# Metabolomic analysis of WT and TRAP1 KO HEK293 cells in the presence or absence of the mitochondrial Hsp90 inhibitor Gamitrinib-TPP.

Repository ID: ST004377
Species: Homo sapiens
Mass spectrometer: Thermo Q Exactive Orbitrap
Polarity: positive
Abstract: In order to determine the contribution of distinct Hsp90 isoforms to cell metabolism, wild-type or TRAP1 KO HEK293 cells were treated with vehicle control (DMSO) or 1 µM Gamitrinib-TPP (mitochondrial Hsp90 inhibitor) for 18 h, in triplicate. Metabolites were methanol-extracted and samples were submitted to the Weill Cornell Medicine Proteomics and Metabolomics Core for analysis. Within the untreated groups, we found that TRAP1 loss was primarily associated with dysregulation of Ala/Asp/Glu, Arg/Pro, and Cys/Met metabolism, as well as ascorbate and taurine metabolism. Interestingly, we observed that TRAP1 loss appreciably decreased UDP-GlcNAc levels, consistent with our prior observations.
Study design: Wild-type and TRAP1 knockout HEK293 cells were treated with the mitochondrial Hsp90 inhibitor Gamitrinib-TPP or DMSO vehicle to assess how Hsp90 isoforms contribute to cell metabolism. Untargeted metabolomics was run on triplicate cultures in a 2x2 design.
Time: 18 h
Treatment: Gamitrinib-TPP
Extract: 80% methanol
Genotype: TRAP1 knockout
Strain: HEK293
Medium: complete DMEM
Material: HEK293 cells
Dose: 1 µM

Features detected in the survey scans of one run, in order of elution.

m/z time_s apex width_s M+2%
396.125 522 2.5e4 9 -
456.066 522 2.4e4 11 -
219.019 522 2.2e4 15 -
312.062 522 2.1e4 17 -
425.989 522 2.1e4 15 -
613.107 522 2.0e4 11 -
440.088 522 2.0e4 10 -
372.978 522 1.7e4 11 -
269.044 524 7.8e4 17 -
454.081 524 5.9e4 11 -
591.126 524 4.1e4 10 -
294.093 524 3.0e4 19 -
338.066 524 2.9e4 15 -
607.090 524 2.7e4 11 -
365.063 524 2.5e4 9 -
418.107 524 2.3e4 11 -
161.092 524 1.7e4 28 -
130.050 525 1.7e5 18 -
189.988 525 1.5e5 17 -
341.012 525 1.3e5 14 -
175.017 525 5.3e4 17 -
239.106 525 4.9e4 22 -
346.068 525 3.3e4 18 -
310.071 525 3.2e4 17 -
152.032 525 2.2e4 9 -
214.056 525 2.1e4 10 -
149.071 525 2.1e4 192 -
772.094 525 1.8e4 8 -
103.131 525 1.7e4 95 -
330.091 525 1.6e4 10 -
120.081 525 1.3e4 22 -
158.092 526 8.2e4 14 -
203.139 526 7.7e4 15 -
360.048 526 6.9e4 15 -
253.067 526 4.2e4 19 -
451.952 526 3.8e4 19 -
382.997 526 3.2e4 18 -
385.101 526 2.9e4 18 -
171.076 526 2.8e4 32 -
401.024 526 2.7e4 13 -
302.121 526 2.5e4 19 -
409.020 526 2.1e4 9 -
167.055 526 1.9e4 44 -
261.088 526 1.8e4 17 -
171.089 526 1.7e4 11 -
319.021 526 1.3e4 6 -
262.128 528 4.1e4 21 -
344.070 528 4.0e4 15 -
347.020 528 2.8e4 18 -
291.026 529 5.2e4 19 -
143.082 529 5.0e4 39 -
385.046 529 2.2e4 14 -
387.044 529 1.8e4 15 -
318.023 529 1.7e4 8 -
324.102 529 1.6e4 17 -
256.017 530 1.2e5 16 -
195.996 530 9.6e4 19 -
279.978 530 4.7e4 14 -
211.970 530 4.0e4 14 -
332.003 530 3.1e4 12 -
275.049 530 2.7e4 17 -
334.093 530 2.4e4 17 -
249.016 530 2.1e4 17 -
294.043 530 1.8e4 13 -
366.917 530 1.3e4 7 -
280.139 531 1.4e5 21 -
231.972 531 5.3e4 13 -
316.025 531 3.9e4 13 -
282.119 531 2.9e4 21 -
271.990 531 2.3e4 23 -
277.999 531 1.9e4 14 -
265.177 531 1.5e4 9 -
280.973 531 1.3e4 9 -
235.988 531 1.3e4 7 -
294.001 531 1.3e4 5 -
214.006 533 7.2e4 18 -
414.005 533 1.6e4 7 -
341.978 533 1.5e4 9 -
121.974 533 1.3e4 20 -
312.111 534 4.4e4 18 -
319.971 534 1.5e4 7 -
444.894 534 1.4e4 8 -
295.952 534 1.3e4 8 -
361.981 534 1.3e4 8 -
229.155 535 6.0e4 16 -
404.913 538 1.7e4 11 -
211.069 539 1.5e5 22 -
262.982 539 1.4e5 56 -
309.138 539 2.7e4 16 -
278.955 539 2.2e4 51 -
178.107 539 1.8e4 12 -
250.892 539 1.8e4 16 -
248.005 539 1.7e4 51 -
327.008 539 1.3e4 11 -
189.087 541 1.4e5 20 -
106.972 541 3.7e4 80 -
189.123 541 3.4e4 16 -
302.974 541 3.3e4 52 -
394.128 541 2.8e4 13 -
196.097 541 2.0e4 13 -
426.987 541 1.9e4 9 -
186.912 541 1.8e4 13 -
411.010 541 1.6e4 54 -
229.962 541 1.5e4 9 -
159.065 541 1.4e4 20 -
286.996 541 1.4e4 13 -
114.087 541 1.3e4 23 -
330.009 541 1.3e4 8 -
206.027 542 1.2e5 56 15
162.104 542 1.2e5 18 -
182.048 542 7.1e4 18 -
173.078 542 2.2e4 72 -
172.061 542 1.7e4 13 -
112.112 542 1.4e4 63 -
169.097 542 1.4e4 77 -
156.042 542 1.3e4 26 -
147.053 542 1.3e4 9 -
186.995 543 1.3e5 61 -
120.966 543 5.7e4 315 -
226.012 543 2.3e4 16 -
268.998 543 1.7e4 17 -
265.956 543 1.7e4 17 -
212.072 543 1.6e4 16 -
193.143 543 1.4e4 25 -
167.048 545 1.5e5 179 -
183.061 545 1.2e5 218 -
329.007 545 8.7e4 76 -
240.065 545 3.1e4 187 -
268.010 545 2.5e4 17 -
98.975 545 2.4e4 36 -
225.135 545 2.3e4 31 -
164.128 545 2.2e4 99 -
131.118 545 2.1e4 152 -
147.998 545 1.9e4 68 -
231.124 545 1.6e4 80 -
274.910 545 1.5e4 17 -
354.285 545 1.4e4 21 -
171.101 545 1.3e4 16 -
225.072 546 1.7e5 124 -
162.102 546 6.8e4 13 -
106.046 546 5.5e4 239 -
263.061 546 5.3e4 20 -
232.017 546 4.7e4 17 -
344.984 546 4.6e4 67 -
279.038 546 4.1e4 22 -
304.008 546 4.0e4 40 -
301.020 546 3.7e4 20 -
285.043 546 3.1e4 20 -
185.059 546 2.1e4 111 -
164.143 546 1.8e4 146 -
274.015 546 1.6e4 13 -
250.178 546 1.6e4 19 -
300.202 546 1.3e4 19 -
162.105 547 2.2e5 15 -
140.002 547 1.6e5 167 -
162.122 547 1.1e5 14 -
182.071 547 5.4e4 15 -
274.027 547 5.1e4 14 -
224.088 547 4.0e4 46 -
233.051 547 3.8e4 21 -
252.033 547 3.6e4 17 -
218.034 547 3.5e4 56 -
361.059 547 3.3e4 10 -
297.989 547 3.2e4 10 -
277.002 547 2.7e4 18 -
263.031 547 2.3e4 10 -
164.136 547 2.3e4 168 -
154.123 547 2.0e4 76 -
249.001 547 1.9e4 21 -
361.041 547 1.8e4 20 -
367.046 547 1.8e4 8 -
153.066 547 1.5e4 66 -
309.037 547 1.5e4 8 -
150.055 547 1.4e4 22 -
290.001 547 1.3e4 9 -
200.023 548 1.4e5 122 -
207.998 548 7.0e4 18 -
203.053 548 6.0e4 18 -
185.021 548 5.3e4 159 -
249.983 548 3.5e4 14 -
384.113 548 2.0e4 10 -
302.081 548 1.9e4 13 -
165.047 548 1.9e4 8 -
268.060 548 1.7e4 17 -
202.006 548 1.6e4 10 -
310.176 548 1.5e4 10 -
248.170 548 1.5e4 77 -
154.097 548 1.3e4 15 -
163.110 550 1.2e5 14 -
129.139 550 6.1e4 43 -
320.065 550 5.0e4 19 -
176.139 550 4.2e4 32 -
256.079 550 2.8e4 11 -
89.107 550 2.4e4 102 -
389.063 550 2.3e4 11 -
350.013 550 2.1e4 13 -
159.168 550 2.1e4 107 -
323.002 550 1.3e4 18 -
234.097 551 1.7e5 13 -
199.039 551 1.5e5 44 -
395.080 551 6.1e4 11 -
343.058 551 5.4e4 18 -
482.094 551 3.1e4 15 -
227.064 551 2.6e4 9 -
237.979 551 1.9e4 54 -
200.068 551 1.9e4 11 -
107.049 551 1.7e4 11 -
288.030 551 1.4e4 24 -
249.046 551 1.4e4 6 -
248.027 552 1.0e5 21 -
429.101 552 9.7e4 13 -
223.058 552 8.9e4 184 -
223.108 552 8.4e4 11 -
280.049 552 5.1e4 19 -
311.022 552 4.9e4 19 -
321.076 552 3.8e4 14 -
164.070 552 3.6e4 17 -
286.053 552 3.2e4 18 -
280.090 552 3.1e4 10 -
162.092 552 2.4e4 11 -
400.091 552 2.2e4 11 -
367.081 552 2.0e4 10 -
84.057 552 1.8e4 55 -
323.040 552 1.7e4 17 -
445.146 552 1.7e4 6 -
193.144 552 1.6e4 51 -
211.144 552 1.5e4 19 -
200.997 552 1.4e4 25 -
147.044 553 1.8e5 17 -
162.107 553 1.6e5 5 -
208.075 553 7.7e4 182 -
305.098 553 6.8e4 17 -
384.034 553 5.3e4 18 -
119.049 553 4.7e4 14 -
267.071 553 4.0e4 15 -
258.108 553 3.9e4 13 -
227.069 553 3.7e4 35 -
264.001 553 3.6e4 18 -
228.098 553 3.4e4 10 -
162.099 553 3.3e4 18 -
324.022 553 2.9e4 19 -
401.102 553 2.6e4 10 -
450.059 553 2.4e4 18 -
513.083 553 2.3e4 11 -
415.991 553 2.2e4 13 -
466.037 553 2.1e4 21 -
154.086 553 2.1e4 265 -
168.099 553 2.1e4 13 -
137.060 553 2.0e4 14 -
445.075 553 1.9e4 9 -
392.030 553 1.8e4 17 -
187.180 553 1.8e4 56 -
150.128 553 1.4e4 95 -
272.185 553 1.4e4 53 -
123.044 555 1.9e5 15 -
166.052 555 1.2e5 178 -
242.019 555 1.1e5 18 -
284.003 555 5.8e4 19 -
183.078 555 4.3e4 15 -
368.057 555 3.8e4 19 -
423.084 555 3.5e4 13 -
134.060 555 2.4e4 24 -
505.086 555 2.4e4 11 -
151.087 555 2.3e4 208 -
118.065 555 2.0e4 14 -
230.231 555 2.0e4 8 -
116.143 555 1.8e4 38 -
129.054 555 1.7e4 47 -
532.063 555 1.5e4 10 -
202.144 555 1.4e4 26 -
174.149 555 1.3e4 10 -
308.048 556 1.7e5 19 -
302.031 556 5.9e4 18 -
332.009 556 5.4e4 19 -
327.080 556 5.1e4 18 -
78.956 556 3.8e4 76 -
89.071 556 3.7e4 203 -
146.124 556 3.4e4 6 -
261.144 556 3.0e4 22 -
324.013 556 2.3e4 17 -
394.010 556 2.2e4 22 -
406.015 556 2.2e4 6 -
330.029 556 2.2e4 32 -
406.071 556 2.2e4 12 -
286.001 556 1.9e4 17 -
148.039 556 1.9e4 17 -
288.019 556 1.5e4 15 -
330.009 556 1.5e4 38 -
390.051 556 1.5e4 15 -
384.089 556 1.4e4 9 -
173.092 557 8.6e4 12 -
207.078 557 5.0e4 45 -
182.088 557 4.7e4 19 -
184.045 557 3.4e4 103 -
414.012 557 1.7e4 14 -
346.004 557 1.6e4 17 -
390.348 557 1.6e4 75 -
299.977 557 1.5e4 8 -
168.066 557 1.3e4 35 -
190.098 557 1.3e4 47 -
207.028 557 1.3e4 24 -
156.102 559 5.6e4 18 -
102.103 559 1.6e4 17 -
102.066 559 1.4e4 61 -
198.989 560 1.3e4 38 -
203.015 561 8.7e4 17 -
179.994 561 3.7e4 56 -
286.996 561 1.8e4 37 -
278.123 561 1.4e4 8 -
247.004 564 1.2e5 55 -
157.061 564 1.2e5 16 -
177.087 564 1.8e4 11 -
153.102 564 1.4e4 116 -
218.989 564 1.3e4 11 -
296.918 565 2.7e4 36 -
343.234 565 2.2e4 15 -
147.959 565 2.0e4 70 -
426.987 565 1.8e4 35 -
274.910 565 1.8e4 34 -
274.936 565 1.4e4 25 -
225.029 565 1.3e4 37 -
168.946 566 1.4e5 39 -
198.209 566 5.8e4 5 -
184.920 566 4.4e4 38 -
220.971 566 2.6e4 69 -
286.943 566 2.5e4 61 -
232.118 566 2.2e4 20 -
146.926 566 2.0e4 69 -
202.969 566 1.3e4 32 -
183.024 566 1.3e4 15 -
194.048 568 7.1e4 17 -
234.918 568 5.2e4 48 -
226.988 568 4.5e4 66 -
244.129 568 2.2e4 11 -
247.079 568 1.4e4 15 -
210.957 569 5.2e4 51 -
281.054 569 3.0e4 17 -
238.012 569 2.5e4 17 -
204.098 569 1.8e4 24 -
207.081 569 1.4e4 13 -
287.059 570 2.4e4 17 -
250.892 570 2.2e4 36 -
265.077 570 2.1e4 16 -
303.036 570 2.0e4 19 -
213.931 570 1.7e4 36 -
378.133 570 1.7e4 11 -
311.032 570 1.4e4 15 -
363.057 570 1.4e4 13 -
244.932 572 4.6e4 65 -
123.941 572 2.1e4 44 -
148.035 572 1.8e4 19 -
248.124 572 1.4e4 12 -
331.024 573 4.2e4 17 -
304.899 573 3.3e4 47 -
404.913 573 2.6e4 29 -
203.103 573 2.1e4 15 -
309.042 573 1.8e4 16 -
300.202 573 1.3e4 34 -
127.050 574 1.1e5 15 -
160.901 574 2.9e4 56 -
277.089 574 2.2e4 17 -
133.982 574 1.8e4 68 -
175.108 576 1.1e5 16 -
147.076 576 3.9e4 33 -
400.887 576 2.5e4 41 -
219.072 576 1.8e4 13 -
238.074 576 1.5e4 11 -
238.937 576 1.3e4 30 -
197.090 577 4.2e4 19 -
338.884 577 3.6e4 38 -
189.970 577 3.4e4 47 -
444.894 577 2.6e4 27 -
443.898 577 1.5e4 24 -
422.869 577 1.3e4 17 -
203.183 577 1.3e4 33 -
322.910 578 1.7e5 46 11
268.998 578 2.3e4 40 -
186.912 578 2.2e4 47 -
344.892 578 2.1e4 32 -
226.930 578 1.7e4 63 -
129.957 578 1.6e4 41 -
147.118 578 1.6e4 26 -
482.891 578 1.4e4 27 -
312.892 578 1.4e4 21 -
337.888 578 1.2e4 22 -
316.080 580 2.2e4 51 -
229.962 580 1.8e4 42 -
321.914 581 4.9e4 36 -
278.903 581 4.2e4 42 -
380.868 581 2.2e4 39 -
117.066 581 2.2e4 71 -
148.114 582 6.0e4 25 -
250.949 582 3.2e4 51 -
186.113 582 1.6e4 43 -
244.191 582 1.4e4 77 -
316.921 582 1.3e4 19 -
247.129 584 1.8e4 23 -
202.069 585 3.4e4 21 -
292.959 585 2.0e4 45 -
206.102 585 1.4e4 8 -
